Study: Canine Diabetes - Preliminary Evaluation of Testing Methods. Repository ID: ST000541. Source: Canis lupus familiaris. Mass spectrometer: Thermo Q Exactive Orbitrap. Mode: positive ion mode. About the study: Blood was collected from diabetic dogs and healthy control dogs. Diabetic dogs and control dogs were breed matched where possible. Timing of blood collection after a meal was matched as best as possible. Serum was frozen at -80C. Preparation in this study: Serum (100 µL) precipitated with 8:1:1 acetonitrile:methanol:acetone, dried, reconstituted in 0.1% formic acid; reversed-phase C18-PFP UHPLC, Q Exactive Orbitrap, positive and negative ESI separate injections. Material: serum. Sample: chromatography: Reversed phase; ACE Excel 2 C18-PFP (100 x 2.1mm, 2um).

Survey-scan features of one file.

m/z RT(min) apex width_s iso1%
311.1511 13.74 3.3e5 4 35
290.6379 13.75 5.8e5 4 34
310.1534 13.75 8.1e5 4 -
288.1418 13.75 3.0e5 3 -
89.5065 13.75 1.3e6 1 -
281.1556 13.75 3.3e5 4 25
91.0082 13.76 2.5e5 1 -
91.0082 13.77 2.4e5 1 -
279.1008 13.78 4.4e5 2 20
347.1243 13.78 1.8e5 2 21
482.3593 13.78 3.0e5 5 -
251.0694 13.78 1.7e5 2 22
91.0083 13.79 3.1e5 1 -
92.5031 13.79 2.6e5 4 -
89.0081 13.80 6.8e5 6 -
156.9902 13.80 4.2e5 292 -
111.0507 13.81 2.5e5 20 -
303.2309 13.81 1.9e5 3 26
572.3695 13.82 6.9e5 3 34
91.0083 13.82 3.0e5 1 -
314.6478 13.83 1.7e5 3 -
204.1377 13.83 6.1e5 2 14
130.5215 13.84 8.3e5 125 -
89.0081 13.84 6.2e5 3 -
89.0081 13.86 6.0e5 2 -
223.9877 13.89 4.3e5 242 -
411.0924 13.89 9.3e5 3 37
389.1105 13.89 3.8e5 3 29
209.1530 13.90 5.9e5 3 12
91.0084 13.90 3.3e5 6 -
89.0081 13.93 6.6e5 6 -
70.9910 13.96 1.7e5 4 -
508.3749 13.96 2.9e5 5 33
70.9909 13.97 1.7e5 1 -
111.0532 13.98 2.0e5 5 -
181.9878 14.00 4.3e5 63 -
70.9910 14.00 1.7e5 4 -
548.3696 14.00 3.5e5 3 32
89.0081 14.02 6.5e5 2 -
89.0081 14.04 6.4e5 2 -
91.0084 14.05 3.3e5 8 -
70.9909 14.05 1.7e5 1 -
81.5204 14.06 1.3e6 4 -
110.9890 14.06 2.8e5 32 -
70.9910 14.08 1.7e5 2 -
89.5066 14.09 1.4e6 3 -
89.0081 14.09 6.4e5 2 -
91.0084 14.09 3.2e5 5 -
304.1535 14.09 1.8e5 3 27
92.5031 14.09 3.1e5 16 -
158.9857 14.09 1.7e5 281 -
81.5204 14.10 1.3e6 2 -
89.5066 14.11 1.4e6 1 -
97.5144 14.11 1.9e5 7 -
283.2237 14.11 2.2e5 3 24
111.0534 14.11 1.8e5 3 -
70.9910 14.11 1.8e5 4 -
89.0080 14.12 6.3e5 1 -
249.1841 14.12 5.3e5 2 15
371.2758 14.12 2.3e5 3 23
366.3203 14.12 4.1e5 3 19
349.2935 14.12 1.8e5 3 27
283.2623 14.12 1.7e5 3 19
111.0378 14.15 5.4e5 2 -
363.2187 14.15 3.6e5 3 26
91.0082 14.15 3.2e5 1 -
81.5204 14.16 1.3e6 5 -
92.5031 14.16 2.9e5 5 -
89.0081 14.17 6.4e5 3 -
70.9910 14.17 1.8e5 4 -
111.0379 14.18 5.1e5 2 -
161.0956 14.18 2.0e5 2 -
318.0624 14.18 1.8e5 2 24
299.1609 14.18 1.8e5 2 23
277.1790 14.19 1.3e6 2 17
327.2495 14.19 5.3e5 3 20
203.1060 14.19 4.1e5 2 15
322.2366 14.19 3.4e5 2 23
322.2941 14.19 4.7e5 3 20
305.2675 14.19 3.1e5 2 15
219.6063 14.19 1.7e5 2 41
208.0793 14.19 2.0e5 2 -
282.9093 14.19 1.8e5 61 -
89.5065 14.20 1.3e6 2 -
113.5179 14.20 4.5e5 91 -
228.2679 14.20 2.6e5 4 -
91.0081 14.21 3.4e5 2 -
213.1842 14.22 1.9e5 4 18
91.0084 14.22 3.7e5 8 -
70.9910 14.22 1.8e5 2 -
98.0135 14.23 1.2e6 250 -
81.5204 14.23 1.2e6 2 -
283.2622 14.25 2.3e5 2 20
81.5204 14.27 1.1e6 2 -
110.9878 14.27 2.6e5 5 -
482.3231 14.27 4.0e5 3 26
283.2236 14.28 3.6e5 2 -
218.1533 14.28 1.1e6 2 14
233.1893 14.28 1.1e6 2 19
251.1997 14.28 4.3e5 2 18
261.2417 14.28 2.2e5 2 21
81.5204 14.29 1.0e6 4 -
219.1737 14.29 6.5e5 2 16
110.9893 14.29 3.0e5 31 -
89.0081 14.30 7.2e5 5 -
291.2286 14.32 2.1e5 2 18
269.2467 14.33 2.7e5 3 23
283.2623 14.34 2.7e5 2 24
89.5066 14.34 1.3e6 6 -
92.5031 14.35 3.1e5 10 -
81.5204 14.35 1.0e6 3 -
70.9910 14.35 1.9e5 8 -
89.0081 14.36 6.6e5 2 -
91.0083 14.36 3.6e5 2 -
89.5066 14.36 1.3e6 3 -
301.2152 14.37 2.9e5 2 -
89.0080 14.38 6.7e5 4 -
91.0083 14.39 3.7e5 2 -
92.5031 14.39 2.9e5 5 -
89.5065 14.41 1.1e6 1 -
414.3201 14.43 2.5e5 4 28
89.5065 14.43 1.1e6 1 -
419.2755 14.43 2.0e5 4 -
91.0081 14.43 3.2e5 2 -
70.9910 14.43 1.7e5 5 -
111.0508 14.44 3.0e5 44 -
311.1613 14.44 8.8e5 6 -
283.2623 14.44 5.4e5 2 20
210.1273 14.44 3.6e5 2 19
526.3760 14.45 3.7e5 5 14
312.1595 14.45 3.5e5 5 35
546.3518 14.45 2.8e5 5 30
311.6637 14.46 2.8e5 5 -
310.1616 14.46 2.6e5 5 -
81.5204 14.46 7.9e5 2 -
140.0679 14.46 2.9e5 4 -
302.1751 14.46 1.8e5 5 42
227.1999 14.46 1.9e5 6 -
110.9906 14.47 2.5e5 2 -
290.1376 14.47 1.8e5 2 26
310.6498 14.48 3.5e5 3 -
111.0532 14.48 2.1e5 2 -
370.2940 14.49 2.7e5 4 27
92.5031 14.49 2.6e5 4 -
89.5066 14.50 1.2e6 1 -
81.5204 14.50 8.4e5 3 -
91.0084 14.50 4.1e5 9 -
375.2494 14.50 2.7e5 4 26
89.0081 14.50 6.5e5 5 -
89.0081 14.52 6.0e5 1 -
70.9910 14.52 1.8e5 2 -
277.1790 14.52 9.6e5 2 20
262.1430 14.52 4.1e5 2 17
89.5066 14.53 1.2e6 2 -
70.9909 14.53 1.9e5 1 -
89.0081 14.54 5.7e5 1 -
89.5066 14.55 1.1e6 3 -
70.9910 14.56 1.8e5 5 -
283.2623 14.57 4.3e5 2 18
89.0081 14.58 6.1e5 1 -
343.1529 14.58 3.7e5 6 23
365.1347 14.59 7.7e5 7 23
163.0749 14.59 6.3e5 6 12
89.0081 14.59 5.3e5 1 -
360.1793 14.59 2.3e5 5 24
526.4292 14.60 2.0e5 5 34
90.5258 14.60 6.4e5 1 -
140.0679 14.60 3.6e5 3 -
89.0080 14.61 4.8e5 2 -
90.5258 14.61 5.2e5 1 -
92.5031 14.62 2.4e5 2 -
330.6748 14.63 2.3e5 5 -
311.6627 14.63 9.2e5 7 -
302.6767 14.63 2.3e5 6 -
121.0231 14.63 2.6e5 7 -
310.1614 14.64 1.3e6 5 34
332.6723 14.64 1.2e6 6 -
527.3786 14.64 5.0e5 5 14
104.1068 14.64 1.2e6 5 7
814.0114 14.64 1.7e5 4 -
312.1589 14.64 1.1e6 7 40
111.0382 14.64 8.4e5 8 -
120.0253 14.64 7.9e5 5 -
302.1750 14.64 7.0e5 6 -
552.3292 14.65 1.0e6 4 58
320.1665 14.65 9.6e5 5 35
321.1645 14.65 4.8e5 4 34
281.6613 14.65 3.3e5 6 -
424.3621 14.65 2.3e5 3 34
551.3310 14.65 2.2e5 4 57
333.1738 14.65 4.4e5 7 59
313.1589 14.66 2.2e5 6 -
89.0080 14.67 4.6e5 2 -
309.6626 14.67 5.8e5 6 -
482.4036 14.68 4.7e5 6 -
89.5066 14.69 8.3e5 3 -
91.0083 14.69 2.7e5 4 -
89.0081 14.70 5.1e5 2 -
275.2573 14.70 2.0e5 3 18
229.5822 14.71 5.3e5 2 29
313.1424 14.71 4.9e5 2 20
297.2394 14.71 1.9e5 3 24
205.0854 14.71 1.1e6 2 13
209.0690 14.71 3.6e5 2 23
301.1402 14.71 1.7e5 2 -
230.5796 14.72 1.8e5 2 30
140.0679 14.72 2.9e5 6 -
81.5204 14.73 5.9e5 5 -
380.3358 14.73 4.3e5 2 27
91.0083 14.73 3.2e5 6 -
466.3283 14.73 3.4e5 3 26
385.2914 14.73 2.5e5 3 25
228.2315 14.73 3.2e5 3 16
89.5066 14.74 1.0e6 5 -
81.5204 14.75 5.3e5 1 -
89.0081 14.75 5.0e5 3 -
550.3852 14.75 2.2e5 5 29
90.5258 14.76 6.5e5 16 -
92.5031 14.76 3.0e5 10 -
438.3779 14.76 7.1e5 6 30
443.3332 14.77 3.5e5 9 30
85.0760 14.78 8.9e5 1 -
256.2991 14.78 3.6e5 10 -
113.0704 14.78 1.7e5 1 -
81.5204 14.78 5.4e5 3 -
70.9910 14.78 1.7e5 4 -
89.5066 14.80 1.0e6 2 -
81.5203 14.80 6.6e5 1 -
89.0081 14.80 5.6e5 3 -
110.9890 14.80 3.0e5 8 -
92.5031 14.80 2.7e5 1 -
70.9909 14.80 1.8e5 2 -
336.3096 14.81 5.8e5 2 21
91.0084 14.81 3.7e5 7 -
319.2831 14.81 2.7e5 3 -
223.0625 14.81 2.5e5 3 18
341.2652 14.81 5.4e5 2 26
485.1115 14.81 8.5e5 3 48
463.1294 14.81 8.0e5 3 40
480.1561 14.81 7.9e5 2 42
89.0080 14.81 6.0e5 1 -
85.0759 14.81 4.7e5 2 -
286.3095 14.81 3.7e5 4 22
190.0708 14.81 2.4e5 3 -
445.1189 14.82 7.3e5 3 46
89.5066 14.82 1.0e6 2 -
92.5031 14.84 3.1e5 5 -
394.3516 14.85 1.1e6 6 24
399.3068 14.85 5.7e5 7 27
377.3249 14.85 3.7e5 7 28
424.3408 14.85 3.0e5 4 39
89.5065 14.87 9.8e5 1 -
81.5204 14.87 5.1e5 3 -
638.4014 14.88 4.4e5 4 35
89.0081 14.90 5.7e5 6 -
81.5203 14.90 4.4e5 1 -
89.5066 14.91 9.4e5 2 -
103.0501 14.91 2.6e5 243 -
71.0848 14.91 2.2e5 1 -
91.0083 14.91 3.6e5 2 -
297.2401 14.91 2.0e5 3 -
81.5203 14.91 4.5e5 1 -
110.0229 14.91 4.2e5 5 -
333.2982 14.92 3.9e5 7 -
304.2981 14.92 3.0e5 3 21
108.5176 14.92 2.4e5 13 -
275.2570 14.92 2.3e5 3 -
355.2806 14.93 6.2e5 10 -
92.5030 14.93 3.1e5 3 -
350.3254 14.93 8.9e5 8 19
120.0253 14.93 8.8e5 7 -
574.5747 14.93 2.3e5 3 45
111.0385 14.94 8.6e5 7 -
71.0852 14.94 4.1e5 2 -
121.0230 14.94 3.5e5 7 -
91.0083 14.94 3.4e5 2 -
84.0574 14.94 2.2e5 4 -
89.0080 14.94 5.4e5 1 -
90.5258 14.94 5.2e5 5 -
92.5030 14.94 2.9e5 2 -
241.8848 14.95 2.6e5 2 -
242.6764 14.95 3.5e5 2 -
299.2559 14.95 2.4e5 2 -
89.0080 14.96 4.8e5 2 -
277.1691 14.96 4.5e5 3 26
81.5203 14.96 4.2e5 2 -
91.0082 14.96 3.6e5 1 -
111.0508 14.97 3.0e5 19 -
92.5031 14.97 3.2e5 14 -
70.9909 14.98 2.0e5 3 -
89.5066 14.98 9.2e5 4 -
242.3809 14.99 4.5e5 3 -
81.5204 14.99 4.3e5 2 -
284.9100 14.99 3.0e5 91 -
84.0574 14.99 1.7e5 1 -
91.0083 15.00 3.7e5 3 -
110.9879 15.00 2.7e5 3 -
383.3289 15.00 2.5e5 4 28
438.3774 15.00 2.3e5 6 32
91.0083 15.03 3.3e5 1 -
199.1686 15.04 4.7e5 3 15
81.5203 15.04 4.1e5 1 -
111.1163 15.04 2.2e5 3 8
70.9909 15.04 1.8e5 2 -
343.2844 15.04 2.6e5 64 -
111.0523 15.04 2.4e5 2 -
403.2313 15.04 1.8e5 2 22
89.5066 15.05 8.5e5 4 -
311.2542 15.05 2.1e5 6 -
70.9909 15.05 1.8e5 1 -
85.0760 15.06 7.3e5 1 -
103.0864 15.06 1.8e5 2 -
91.0083 15.06 3.3e5 2 -
70.9909 15.08 1.8e5 2 -
89.0081 15.08 5.6e5 4 -
81.5204 15.08 4.3e5 3 -
91.0084 15.09 3.5e5 6 -
110.9911 15.10 2.1e5 2 -
85.0759 15.10 3.9e5 1 -
111.0533 15.10 2.1e5 1 -
366.2262 15.11 2.0e5 2 -
703.5731 15.11 2.5e5 114 -
149.0229 15.11 2.2e5 3 -
371.1818 15.12 5.3e5 2 24
349.1997 15.12 3.5e5 2 22
81.5204 15.12 4.3e5 6 -
89.5066 15.12 9.0e5 3 -
70.9909 15.12 1.8e5 2 -
300.2887 15.14 3.7e5 2 22
85.0760 15.15 3.5e5 1 -
89.5065 15.18 8.9e5 1 -
89.0081 15.18 5.4e5 5 -
443.2392 15.20 5.7e5 2 24
438.2838 15.20 2.5e5 2 29
125.0958 15.20 4.8e5 2 11
89.0080 15.20 4.6e5 1 -
85.0759 15.20 2.6e5 1 -
279.1581 15.20 2.2e5 5 19
91.0082 15.22 3.7e5 4 -
110.9908 15.22 2.5e5 2 -
89.5065 15.22 9.4e5 1 -
89.0080 15.22 5.2e5 4 -
81.5203 15.22 4.0e5 8 -
85.0759 15.22 3.7e5 1 -
113.0704 15.22 2.6e5 1 -
407.2779 15.24 6.3e5 2 28
429.2599 15.24 4.0e5 2 28
149.0227 15.24 2.0e5 5 -
89.5065 15.24 8.7e5 1 -
89.5065 15.26 8.0e5 1 -
91.0083 15.27 3.3e5 3 -
85.0759 15.28 3.4e5 1 -
89.5066 15.28 8.5e5 2 -
92.5031 15.28 3.3e5 7 -
70.9909 15.28 1.8e5 7 -
356.3510 15.28 2.8e5 2 24
338.3405 15.29 2.1e5 3 22
91.0083 15.29 3.7e5 2 -
89.5065 15.30 8.5e5 1 -
70.9910 15.30 1.8e5 2 -
89.0080 15.31 5.3e5 1 -
92.5031 15.31 2.8e5 3 -
85.0759 15.31 3.7e5 1 -
89.5065 15.33 8.3e5 2 -
85.0760 15.34 4.5e5 1 -
113.0704 15.34 1.9e5 1 -
111.0532 15.34 2.0e5 2 -
89.0080 15.35 5.0e5 2 -
85.0759 15.35 5.7e5 1 -
338.3405 15.36 1.8e5 4 26
110.9909 15.36 2.7e5 3 -
356.3510 15.36 2.3e5 3 29
81.5203 15.38 3.6e5 1 -
91.0083 15.38 3.5e5 2 -
226.1583 15.38 3.1e5 2 24
622.4064 15.38 2.5e5 11 -
70.9910 15.38 1.7e5 3 -
89.5065 15.39 7.6e5 1 -
89.0081 15.41 4.7e5 5 -
85.0759 15.41 1.2e6 1 -
113.0704 15.41 2.0e5 2 -
350.3253 15.42 1.8e5 3 22
85.0760 15.42 1.2e6 1 -
103.0864 15.42 2.4e5 3 -
128.1180 15.43 2.4e5 1 -
70.9909 15.43 1.9e5 4 -
89.5066 15.43 8.1e5 4 -
91.0083 15.44 3.6e5 3 -
92.5031 15.44 2.8e5 2 -
335.1505 15.45 2.4e5 3 23
279.2310 15.46 3.0e5 3 21
91.0083 15.46 3.5e5 3 -
70.9910 15.47 1.8e5 2 -
279.1582 15.47 1.9e5 4 -
149.0228 15.47 1.9e5 4 -
429.2600 15.48 1.8e5 3 33
89.0080 15.48 4.6e5 1 -
85.0759 15.49 3.7e5 1 -
70.9909 15.50 1.7e5 2 -
91.0082 15.51 3.4e5 2 -
